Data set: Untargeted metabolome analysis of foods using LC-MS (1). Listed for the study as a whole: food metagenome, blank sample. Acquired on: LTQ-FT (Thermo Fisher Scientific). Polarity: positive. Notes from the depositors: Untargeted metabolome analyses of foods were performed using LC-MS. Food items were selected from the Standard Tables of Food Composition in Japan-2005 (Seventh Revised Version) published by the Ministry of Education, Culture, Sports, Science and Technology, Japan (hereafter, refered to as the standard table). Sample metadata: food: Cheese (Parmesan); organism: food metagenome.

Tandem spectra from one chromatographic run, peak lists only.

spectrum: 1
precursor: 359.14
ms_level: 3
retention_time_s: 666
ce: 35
mz: [191.0075]
abundance: [999]

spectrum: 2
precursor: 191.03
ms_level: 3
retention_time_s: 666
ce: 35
mz: [74.1505, 173.0572, 114.9165]
abundance: [999, 933, 580]

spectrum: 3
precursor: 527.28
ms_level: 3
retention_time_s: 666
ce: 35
mz: [359.2311, 191.0489]
abundance: [999, 161]

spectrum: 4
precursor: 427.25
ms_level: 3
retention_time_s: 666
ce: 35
mz: [359.2368, 369.2011, 201.0845]
abundance: [999, 99, 44]

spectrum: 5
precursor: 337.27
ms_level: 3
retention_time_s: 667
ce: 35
mz: [319.3355, 209.1284, 191.0825, 290.1711, 307.9061, 235.9956, 301.3726]
abundance: [999, 775, 154, 103, 60, 58, 52]

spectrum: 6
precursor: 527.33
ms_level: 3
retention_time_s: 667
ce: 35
mz: [359.2155, 191.0521]
abundance: [999, 121]

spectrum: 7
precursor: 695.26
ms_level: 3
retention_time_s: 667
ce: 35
mz: [527.2724]
abundance: [999]

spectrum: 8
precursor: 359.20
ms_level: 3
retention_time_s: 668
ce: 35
mz: [191.0252]
abundance: [999]

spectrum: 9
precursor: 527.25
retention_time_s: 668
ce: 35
mz: [359.2094, 191.0307, 459.2324]
abundance: [999, 155, 48]

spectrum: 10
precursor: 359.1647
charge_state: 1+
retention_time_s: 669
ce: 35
mz: [191.1047]
abundance: [999]

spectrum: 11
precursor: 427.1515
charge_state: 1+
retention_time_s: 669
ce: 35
mz: [359.1918]
abundance: [999]

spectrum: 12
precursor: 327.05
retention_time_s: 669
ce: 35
mz: [191.0440, 259.0069]
abundance: [999, 517]

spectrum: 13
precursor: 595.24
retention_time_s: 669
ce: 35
mz: [527.3491, 536.2858, 368.1811, 426.1282, 427.1507, 537.3309, 448.0557]
abundance: [999, 202, 95, 95, 72, 63, 58]

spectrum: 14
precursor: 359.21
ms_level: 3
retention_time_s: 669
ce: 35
mz: [191.0387]
abundance: [999]

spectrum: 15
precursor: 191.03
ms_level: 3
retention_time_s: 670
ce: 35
mz: [173.2212]
abundance: [999]

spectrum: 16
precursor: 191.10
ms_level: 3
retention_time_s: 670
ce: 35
mz: [173.0320]
abundance: [999]

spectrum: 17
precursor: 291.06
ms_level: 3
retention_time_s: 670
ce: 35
mz: [198.9480, 273.1164]
abundance: [999, 86]

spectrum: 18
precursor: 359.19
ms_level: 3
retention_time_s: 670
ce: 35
mz: [191.0216]
abundance: [999]

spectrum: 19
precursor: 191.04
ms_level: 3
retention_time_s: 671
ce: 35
mz: [173.0491]
abundance: [999]

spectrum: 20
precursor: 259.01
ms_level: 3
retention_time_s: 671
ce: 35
mz: [191.0612]
abundance: [999]

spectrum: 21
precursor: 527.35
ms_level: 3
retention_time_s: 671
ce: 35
mz: [359.1761, 191.0783]
abundance: [999, 151]

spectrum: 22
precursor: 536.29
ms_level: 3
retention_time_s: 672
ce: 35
mz: [390.2194, 368.1027, 199.9675]
abundance: [999, 750, 147]

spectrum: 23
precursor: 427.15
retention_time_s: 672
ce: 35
mz: [359.1675]
abundance: [999]

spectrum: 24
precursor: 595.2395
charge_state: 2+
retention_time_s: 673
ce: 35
mz: [527.2570, 427.2117, 359.3006, 477.1078]
abundance: [999, 68, 47, 42]

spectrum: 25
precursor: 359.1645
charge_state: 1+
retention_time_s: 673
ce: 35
mz: [191.0375]
abundance: [999]

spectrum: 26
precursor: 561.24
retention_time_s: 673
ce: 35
mz: [527.2935, 492.9265, 427.2451, 435.0081, 327.1177, 444.9863, 317.1213, 359.2460, 514.9391, 443.0048, 433.0569, 190.9712]
abundance: [999, 759, 445, 156, 127, 105, 97, 88, 71, 70, 57, 52]

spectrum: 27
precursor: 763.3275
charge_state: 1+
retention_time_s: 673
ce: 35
mz: [527.3691, 695.3177, 427.0544, 595.3394, 645.2650, 705.3558, 359.3253, 537.2138]
abundance: [999, 417, 120, 91, 90, 85, 50, 42]

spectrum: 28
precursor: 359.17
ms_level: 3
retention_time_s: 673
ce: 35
mz: [191.0951]
abundance: [999]

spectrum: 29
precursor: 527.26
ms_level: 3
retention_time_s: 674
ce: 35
mz: [359.2791, 191.0896]
abundance: [999, 154]

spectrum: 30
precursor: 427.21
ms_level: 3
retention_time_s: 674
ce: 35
mz: [359.3426]
abundance: [999]

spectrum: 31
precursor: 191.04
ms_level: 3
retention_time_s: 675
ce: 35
mz: [173.0719, 75.7670]
abundance: [999, 41]

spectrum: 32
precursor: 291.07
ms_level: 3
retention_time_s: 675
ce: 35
mz: [198.9723]
abundance: [999]

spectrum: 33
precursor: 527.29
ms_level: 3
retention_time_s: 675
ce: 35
mz: [359.1602, 293.4870, 191.1504, 167.7252]
abundance: [999, 351, 217, 124]

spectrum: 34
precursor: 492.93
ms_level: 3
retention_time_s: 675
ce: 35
mz: [367.0024, 424.9128, 364.9352, 374.9131, 376.9509, 317.0166, 191.0740, 307.0357, 309.1216, 319.0027]
abundance: [999, 847, 368, 336, 301, 171, 154, 83, 73, 48]

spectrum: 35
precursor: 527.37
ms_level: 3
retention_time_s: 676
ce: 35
mz: [359.1691, 191.0770]
abundance: [999, 425]

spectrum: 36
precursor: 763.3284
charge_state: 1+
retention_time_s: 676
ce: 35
mz: [527.3999, 695.2974, 645.1913, 636.6922, 359.1761, 647.9913, 646.1714, 595.2104, 703.0119, 647.1226, 532.1725]
abundance: [999, 750, 187, 103, 75, 71, 68, 57, 56, 55, 42]

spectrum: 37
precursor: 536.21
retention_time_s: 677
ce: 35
mz: [390.2446, 368.1477, 200.0797]
abundance: [999, 618, 70]

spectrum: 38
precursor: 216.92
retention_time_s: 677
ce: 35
mz: [80.8725, 148.8934, 158.8644]
abundance: [999, 271, 133]

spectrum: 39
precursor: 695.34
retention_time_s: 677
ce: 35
mz: [527.3941, 626.6031, 568.6750, 578.7398, 566.7204, 577.1609, 558.6514, 579.8661, 636.6833, 576.4689, 461.0274, 500.7166]
abundance: [999, 771, 489, 330, 190, 188, 154, 80, 53, 51, 50, 42]

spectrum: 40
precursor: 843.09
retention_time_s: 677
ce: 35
mz: [774.6597, 726.7391, 716.5663, 724.8226, 784.4279, 611.0427, 806.6109, 727.5657, 658.9340, 769.1149, 717.4715, 674.3609, 599.3671, 609.0435, 808.8732, 483.0435, 540.5114, 810.2870]
abundance: [999, 663, 467, 313, 228, 140, 107, 95, 93, 78, 76, 68, 66, 61, 60, 60, 56, 56]

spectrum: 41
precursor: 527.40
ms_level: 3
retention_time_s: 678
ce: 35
mz: [359.2454, 190.8135]
abundance: [999, 333]

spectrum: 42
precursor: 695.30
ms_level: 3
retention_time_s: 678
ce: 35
mz: [527.3529, 626.5350, 568.7386, 578.9166, 566.4443, 558.6808, 576.7299]
abundance: [999, 978, 559, 203, 199, 173, 118]

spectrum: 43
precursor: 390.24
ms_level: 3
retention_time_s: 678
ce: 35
mz: [191.0218]
abundance: [999]

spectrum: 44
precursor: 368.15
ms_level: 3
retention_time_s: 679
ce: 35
mz: [200.0617]
abundance: [999]

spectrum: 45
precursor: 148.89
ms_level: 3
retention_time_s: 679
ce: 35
mz: [80.7456]
abundance: [999]

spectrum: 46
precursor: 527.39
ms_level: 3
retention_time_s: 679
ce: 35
mz: [359.1928, 191.1164, 414.5386]
abundance: [999, 172, 46]

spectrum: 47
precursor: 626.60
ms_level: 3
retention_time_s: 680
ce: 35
mz: [558.6561, 500.7491, 510.5943, 508.6790, 498.6724, 392.8855, 490.7430, 568.7751, 390.8145, 373.0690]
abundance: [999, 695, 516, 466, 219, 204, 151, 120, 97, 46]

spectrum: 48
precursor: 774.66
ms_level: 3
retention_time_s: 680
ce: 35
mz: [658.6937, 432.7980, 714.6264, 706.7991, 716.7637, 424.8814, 522.6068]
abundance: [999, 317, 169, 132, 82, 69, 59]

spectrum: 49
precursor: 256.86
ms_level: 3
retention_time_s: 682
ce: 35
mz: [198.8832, 196.8035]
abundance: [999, 352]

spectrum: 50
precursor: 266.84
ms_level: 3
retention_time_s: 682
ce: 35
mz: [198.8738, 208.8463, 206.8518]
abundance: [999, 536, 482]

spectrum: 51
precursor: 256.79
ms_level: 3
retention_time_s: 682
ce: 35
mz: [198.8813, 196.9382]
abundance: [999, 280]

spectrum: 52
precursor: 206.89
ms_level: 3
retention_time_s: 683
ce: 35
mz: [80.8120]
abundance: [999]

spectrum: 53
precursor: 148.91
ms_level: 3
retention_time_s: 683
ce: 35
mz: [80.8772]
abundance: [999]

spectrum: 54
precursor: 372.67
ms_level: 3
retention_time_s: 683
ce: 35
mz: [256.8257, 254.8724]
abundance: [999, 546]

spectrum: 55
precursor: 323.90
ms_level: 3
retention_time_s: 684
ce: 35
mz: [207.9651, 149.9104, 265.9365]
abundance: [999, 749, 514]

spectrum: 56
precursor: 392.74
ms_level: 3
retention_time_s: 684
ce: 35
mz: [277.0392, 335.0936, 256.8909, 267.0466, 219.1472, 324.9756, 264.8826, 334.3582, 266.4407]
abundance: [999, 446, 330, 213, 202, 132, 118, 97, 66]

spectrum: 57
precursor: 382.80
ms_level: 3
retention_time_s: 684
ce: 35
mz: [256.9069, 266.9185, 254.9252, 323.2190, 264.8222]
abundance: [999, 394, 289, 44, 44]

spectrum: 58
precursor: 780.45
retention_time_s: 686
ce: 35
mz: [664.4651, 662.4942, 722.4583, 548.6559, 546.5560, 720.4696, 661.8477]
abundance: [999, 369, 344, 104, 84, 66, 46]

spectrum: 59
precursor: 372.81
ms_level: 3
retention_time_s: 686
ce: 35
mz: [256.8976, 254.8847]
abundance: [999, 464]

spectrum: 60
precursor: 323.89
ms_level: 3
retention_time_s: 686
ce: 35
mz: [207.9376, 149.9884, 265.9854]
abundance: [999, 693, 413]
